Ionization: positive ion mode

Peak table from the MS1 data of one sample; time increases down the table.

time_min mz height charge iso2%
15.50 140.961 1.8e1 - -
15.50 500.517 1.7e1 - -
15.50 645.608 1.7e1 - -
15.51 624.646 3.8e1 - -
15.51 241.885 2.5e1 - -
15.51 702.687 2.4e1 - -
15.51 384.282 9.1e0 - -
15.52 530.477 1.6e1 - -
15.52 541.215 1.5e1 3 -
15.53 555.571 2.0e1 - -
15.53 518.482 1.7e1 - -
15.53 515.335 1.2e1 - -
15.53 146.985 3.1e1 - -
15.53 628.587 2.9e1 - -
15.53 577.549 2.5e1 - -
15.53 519.476 1.4e1 - -
15.53 495.471 1.4e1 - -
15.53 102.508 9.1e0 - -
15.54 634.631 4.7e1 - -
15.54 620.608 4.4e1 - -
15.54 618.597 4.4e1 - -
15.54 245.883 3.1e1 - -
15.54 607.593 2.4e1 - -
15.54 670.636 1.9e1 - -
15.54 586.530 1.9e1 - -
15.54 584.513 1.6e1 - -
15.54 457.326 1.6e1 - -
15.54 454.440 1.1e1 - -
15.54 713.706 9.1e0 - -
15.55 588.557 4.3e1 1 -
15.55 676.683 2.5e1 - -
15.55 642.602 1.7e1 - -
15.55 101.968 1.3e1 - -
15.56 644.619 3.1e1 - -
15.56 605.596 2.8e1 - -
15.56 658.637 2.8e1 - -
15.56 678.698 2.4e1 - -
15.56 623.638 2.3e1 - -
15.56 471.335 2.3e1 - -
15.56 603.574 2.1e1 - -
15.56 499.507 1.4e1 - -
15.56 718.725 1.3e1 - -
15.56 500.517 1.3e1 - -
15.57 548.527 4.3e1 - -
15.57 142.988 3.8e1 - -
15.57 616.581 3.3e1 - -
15.57 518.471 2.1e1 - -
15.57 704.704 1.7e1 - -
15.57 163.995 1.3e1 - -
15.57 657.629 1.2e1 - -
15.57 717.719 1.2e1 - -
15.57 170.100 1.1e1 - -
15.57 102.093 1.0e1 - -
15.58 554.572 4.6e1 - -
15.58 482.467 2.6e1 - -
15.58 611.634 2.4e1 - -
15.58 541.558 2.2e1 - -
15.58 117.960 1.8e1 - -
15.58 617.599 1.8e1 - -
15.58 693.714 1.1e1 - -
15.58 539.217 1.0e1 - -
15.58 245.880 2.4e1 - -
15.58 556.586 2.1e1 - -
15.58 598.629 1.9e1 - -
15.58 470.476 1.6e1 - -
15.58 547.499 1.3e1 - -
15.58 167.985 1.0e1 - -
15.58 109.517 1.0e1 - -
15.58 244.885 1.0e1 - -
15.59 602.575 3.8e1 - -
15.59 591.575 3.0e1 - -
15.59 593.595 2.9e1 - -
15.59 577.561 2.5e1 - -
15.59 100.958 2.3e1 - -
15.59 384.360 1.3e1 - -
15.60 553.557 3.5e1 - -
15.60 313.277 2.8e1 - -
15.60 631.604 1.9e1 - -
15.60 286.910 1.7e1 - -
15.60 615.579 1.6e1 - -
15.60 492.465 1.3e1 - -
15.60 530.469 1.2e1 - -
15.60 497.490 1.1e1 - -
15.60 178.993 8.8e0 - -
15.61 634.626 4.8e1 - -
15.61 646.628 3.6e1 - -
15.61 619.610 2.8e1 - -
15.61 584.615 1.8e1 - -
15.61 659.649 1.7e1 - -
15.61 480.449 1.7e1 - -
15.61 507.484 1.5e1 - -
15.61 618.416 1.3e1 - -
15.62 632.616 4.2e1 1 -
15.62 546.511 3.0e1 - -
15.62 617.432 2.8e1 - -
15.62 652.661 2.7e1 - -
15.62 691.697 1.5e1 - -
15.62 677.686 1.5e1 - -
15.63 520.490 3.2e1 - -
15.63 672.660 2.5e1 - -
